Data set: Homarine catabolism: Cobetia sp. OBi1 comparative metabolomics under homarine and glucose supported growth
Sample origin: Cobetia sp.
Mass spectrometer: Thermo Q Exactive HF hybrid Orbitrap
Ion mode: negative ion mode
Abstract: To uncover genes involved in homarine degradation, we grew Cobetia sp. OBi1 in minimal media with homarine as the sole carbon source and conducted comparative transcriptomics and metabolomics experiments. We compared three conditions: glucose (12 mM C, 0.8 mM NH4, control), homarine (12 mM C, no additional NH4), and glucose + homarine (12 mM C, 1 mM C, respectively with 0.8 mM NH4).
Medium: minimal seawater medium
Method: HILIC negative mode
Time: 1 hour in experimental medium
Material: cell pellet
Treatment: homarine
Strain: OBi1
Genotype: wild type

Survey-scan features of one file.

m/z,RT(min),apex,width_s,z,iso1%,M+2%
310.878,19.48,3.1e4,108,-,-,-
96.976,19.49,2.6e5,4,-,-,-
137.046,19.49,5.0e4,14,-,-,-
227.047,19.49,3.4e4,26,-,-,-
61.004,19.51,3.7e4,19,-,-,-
238.949,19.51,3.4e4,22,-,-,-
116.958,19.53,4.9e4,144,-,-,-
61.036,19.55,4.3e4,40,-,-,-
61.001,19.56,1.5e5,19,-,-,-
124.039,19.60,3.1e4,16,-,-,-
61.008,19.60,3.1e4,12,-,-,-
232.084,19.62,3.5e4,13,-,-,-
243.100,19.62,3.1e4,26,-,-,-
217.072,19.62,2.8e4,21,-,-,-
61.009,19.63,5.5e4,15,-,-,-
212.134,19.63,3.9e4,22,-,-,-
115.039,19.65,9.8e4,124,-,-,-
268.925,19.65,3.0e4,16,-,-,-
180.077,19.69,3.4e4,18,-,-,-
99.044,19.71,3.4e4,88,-,-,-
176.057,19.71,3.1e4,67,-,-,-
90.970,19.76,2.4e5,96,-,-,-
96.976,19.78,2.6e5,22,-,-,-
358.881,19.78,2.9e4,21,-,-,-
121.059,19.79,3.5e4,17,-,-,-
95.060,19.79,3.4e4,20,-,-,-
141.965,19.81,2.9e4,38,-,-,-
238.949,19.90,3.5e4,12,-,-,-
96.976,19.93,2.5e5,6,-,-,-
123.055,19.95,2.2e5,67,-,-,-
61.002,19.95,1.4e5,6,-,-,-
135.030,19.95,5.8e4,9,-,-,-
107.037,19.95,4.6e4,18,-,-,-
227.050,19.95,4.6e4,50,-,-,-
188.057,19.97,6.3e4,5,-,-,-
96.019,19.97,5.2e4,20,-,-,-
174.078,19.97,4.2e4,21,-,-,-
119.035,19.97,3.9e4,22,-,-,-
224.915,19.97,3.8e4,29,-,-,-
185.010,19.97,3.5e4,15,-,-,-
243.100,19.97,3.4e4,8,-,-,-
149.035,19.97,3.3e4,34,-,-,-
117.020,19.97,3.2e4,18,-,-,-
61.115,19.99,1.4e5,10,-,-,-
93.020,19.99,1.1e5,7,-,-,-
98.966,19.99,9.9e4,34,-,-,-
212.132,19.99,7.0e4,23,-,-,-
61.009,19.99,5.9e4,12,-,-,-
112.003,19.99,4.1e4,45,-,-,-
328.877,19.99,3.2e4,10,-,-,-
414.845,19.99,3.1e4,25,-,-,-
258.081,19.99,2.9e4,9,-,-,-
68.024,20.00,7.2e4,15,-,-,-
139.975,20.00,3.4e4,119,-,-,-
157.011,20.02,9.1e4,100,-,-,-
212.018,20.02,6.0e4,69,-,-,-
123.030,20.04,4.1e4,18,-,-,-
134.960,20.04,3.0e4,66,-,-,-
217.073,20.04,2.9e4,17,-,-,-
115.039,20.06,1.1e5,43,-,-,-
61.027,20.07,6.3e4,59,-,-,-
212.877,20.07,5.3e4,10,-,-,-
115.029,20.07,3.8e4,22,-,-,-
93.045,20.07,3.4e4,29,-,-,-
141.965,20.07,3.0e4,73,-,-,-
147.056,20.07,2.9e4,20,-,-,-
100.003,20.09,1.0e5,145,-,-,-
142.040,20.09,4.7e4,13,-,-,-
96.987,20.09,3.4e4,30,-,-,-
76.987,20.11,2.0e5,13,-,-,-
61.998,20.11,9.7e4,28,-,-,-
74.993,20.12,2.9e5,181,-,-,-
96.976,20.12,2.7e5,16,-,-,-
191.057,20.12,5.3e4,12,-,-,-
149.054,20.12,3.7e4,6,-,-,-
95.060,20.12,3.3e4,14,-,-,-
334.896,20.12,3.1e4,29,-,-,-
230.105,20.14,3.2e4,20,-,-,-
207.088,20.14,3.0e4,14,-,-,-
276.932,20.16,3.2e4,60,-,-,-
158.943,20.16,3.2e4,98,-,-,-
158.046,20.18,5.0e4,24,-,-,-
108.044,20.18,3.8e4,28,-,-,-
79.029,20.18,2.9e4,49,-,-,-
124.051,20.19,2.4e5,40,-,-,-
123.019,20.19,9.0e4,32,-,-,-
110.043,20.19,8.5e4,21,-,-,-
216.089,20.19,7.5e4,19,-,-,-
141.066,20.19,4.2e4,27,-,-,-
225.089,20.19,4.0e4,21,-,-,-
61.009,20.21,3.3e4,5,-,-,-
125.899,20.28,6.7e4,46,-,-,-
238.949,20.28,4.0e4,71,-,-,-
171.019,20.30,3.0e4,63,-,-,-
354.879,20.30,2.8e4,10,-,-,-
96.976,20.32,2.4e5,5,-,-,-
227.052,20.35,4.8e4,30,-,-,-
96.976,20.37,2.5e5,5,-,-,-
212.130,20.37,3.5e4,7,-,-,-
61.002,20.40,1.5e5,8,-,-,-
138.940,20.47,3.1e4,23,-,-,-
195.905,20.47,2.9e4,15,-,-,-
123.055,20.49,2.5e5,37,-,-,-
138.030,20.49,8.7e4,66,-,-,-
207.088,20.49,3.6e4,60,-,-,-
96.976,20.51,2.5e5,6,-,-,-
196.062,20.51,3.9e4,71,-,-,-
143.035,20.51,3.7e4,7,-,-,-
85.040,20.51,3.5e4,35,-,-,-
156.041,20.51,3.1e4,8,-,-,-
188.093,20.51,3.0e4,8,-,-,-
219.088,20.51,2.9e4,12,-,-,-
212.134,20.52,4.2e4,4,-,-,-
98.966,20.54,8.4e4,25,-,-,-
107.037,20.54,5.3e4,36,-,-,-
255.100,20.54,3.0e4,24,-,-,-
107.024,20.56,2.8e5,9,-,-,-
232.084,20.56,4.0e4,21,-,-,-
96.976,20.58,2.5e5,4,-,-,-
176.057,20.58,4.0e4,47,-,-,-
192.077,20.58,3.3e4,14,-,-,-
156.939,20.59,2.9e4,135,-,-,-
125.899,20.61,5.3e4,13,-,-,-
336.899,20.61,3.3e4,40,-,-,-
328.878,20.61,3.3e4,42,-,-,-
99.027,20.61,3.2e4,8,-,-,-
212.131,20.63,3.5e4,5,-,-,-
220.084,20.63,3.2e4,15,-,-,-
172.051,20.63,2.9e4,27,-,-,-
61.005,20.66,3.8e4,18,-,-,-
93.019,20.68,4.4e4,15,-,-,-
84.044,20.68,3.2e4,22,-,-,-
129.018,20.68,3.1e4,22,-,-,-
96.976,20.70,2.5e5,13,-,-,-
61.009,20.70,4.3e4,15,-,-,-
117.020,20.72,5.6e4,6,-,-,-
206.163,20.72,4.1e4,208,-,-,-
199.073,20.72,3.0e4,28,-,-,-
123.055,20.73,2.3e5,12,-,-,-
237.089,20.73,3.0e4,9,-,-,-
180.041,20.73,3.0e4,40,-,-,-
61.001,20.75,2.7e5,30,-,-,-
61.017,20.75,1.3e5,15,-,-,-
61.115,20.75,1.3e5,35,-,-,-
212.132,20.75,4.3e4,37,-,-,-
158.072,20.77,4.1e4,52,-,-,-
249.970,20.82,2.9e4,31,-,-,-
300.980,20.84,3.6e4,5,-,-,-
96.976,20.86,2.5e5,4,-,-,-
125.899,20.86,5.3e4,13,-,-,-
164.065,20.86,3.6e4,25,-,-,-
118.004,20.86,3.1e4,11,-,-,-
135.038,20.86,3.1e4,36,-,-,-
143.045,20.86,3.0e4,39,-,-,-
93.028,20.89,3.2e4,42,-,-,-
96.976,20.91,2.6e5,8,-,-,-
114.019,20.91,1.5e5,41,-,-,-
92.013,20.91,3.1e4,52,-,-,-
124.014,20.93,3.6e4,25,-,-,-
97.040,20.98,2.8e5,108,-,-,-
130.040,20.98,2.6e5,79,-,-,-
110.035,20.98,2.6e5,108,-,-,-
107.037,20.98,4.7e4,7,-,-,-
117.020,20.98,4.2e4,12,-,-,-
220.084,20.98,3.9e4,26,-,-,-
181.073,20.98,3.8e4,12,-,-,-
190.062,20.98,3.5e4,30,-,-,-
170.046,20.98,3.2e4,19,-,-,-
148.062,20.98,3.0e4,30,-,-,-
153.066,21.00,3.1e4,43,-,-,-
98.966,21.08,8.0e4,20,-,-,-
255.100,21.08,3.0e4,58,-,-,-
92.032,21.10,4.6e4,76,-,-,-
61.009,21.10,3.9e4,23,-,-,-
125.071,21.12,3.6e4,27,-,-,-
99.055,21.12,3.4e4,64,-,-,-
243.100,21.12,3.0e4,18,-,-,-
121.028,21.15,1.8e5,211,-,-,-
117.055,21.15,3.3e4,45,-,-,-
127.896,21.15,3.1e4,73,-,-,-
93.019,21.17,4.9e4,11,-,-,-
148.961,21.17,3.0e4,38,-,-,-
192.077,21.17,2.9e4,39,-,-,-
212.130,21.21,3.7e4,6,-,-,-
135.019,21.22,4.3e4,42,-,-,-
199.073,21.22,3.4e4,11,-,-,-
211.073,21.22,3.3e4,20,-,-,-
226.073,21.22,3.2e4,14,-,-,-
152.035,21.22,3.0e4,65,-,-,-
227.050,21.24,4.0e4,74,-,-,-
96.976,21.26,2.6e5,24,-,-,-
185.010,21.26,3.2e4,13,-,-,-
139.975,21.26,3.1e4,65,-,-,-
99.019,21.27,2.5e5,174,-,-,-
84.044,21.27,3.5e4,24,-,-,-
262.905,21.29,3.2e4,88,-,-,-
110.036,21.31,9.9e4,7,-,-,-
61.036,21.33,5.1e4,31,-,-,-
178.073,21.33,2.8e4,12,-,-,-
96.987,21.36,3.1e4,29,-,-,-
414.845,21.38,3.8e4,87,-,-,-
227.047,21.38,2.9e4,15,-,-,-
144.975,21.40,1.8e5,429,-,-,-
61.005,21.40,4.3e4,30,-,-,-
354.878,21.43,3.0e4,32,-,-,-
74.993,21.45,2.6e5,8,-,-,-
96.976,21.47,2.5e5,4,-,-,-
61.998,21.48,8.5e4,33,-,-,-
107.037,21.50,4.8e4,16,-,-,-
190.062,21.50,2.9e4,45,-,-,-
61.005,21.52,3.5e4,8,-,-,-
61.002,21.54,1.6e5,9,-,-,-
98.966,21.54,8.6e4,22,-,-,-
118.926,21.55,3.1e4,22,-,-,-
117.020,21.57,4.3e4,9,-,-,-
158.934,21.57,3.6e4,14,-,-,-
98.966,21.66,7.5e4,10,-,-,-
212.015,21.66,3.3e4,7,-,-,-
92.974,21.66,2.8e4,27,-,-,-
102.988,21.68,4.5e4,53,-,-,-
229.084,21.68,3.0e4,15,-,-,-
93.033,21.73,2.1e5,4,-,-,-
84.021,21.73,2.9e4,35,-,-,-
96.976,21.77,2.4e5,19,-,-,-
155.946,21.77,3.0e4,15,-,-,-
74.993,21.80,2.9e5,27,-,-,-
61.002,21.80,1.0e5,7,-,-,-
61.115,21.83,1.4e5,28,-,-,-
93.019,21.83,6.3e4,4,-,-,-
227.047,21.83,4.5e4,13,-,-,-
61.009,21.83,4.2e4,28,-,-,-
120.030,21.83,3.8e4,10,-,-,-
61.004,21.85,4.4e4,7,-,-,-
140.034,21.85,2.9e4,23,-,-,-
199.073,21.87,3.1e4,15,-,-,-
91.002,21.87,3.0e4,24,-,-,-
300.904,21.89,3.5e4,15,-,-,-
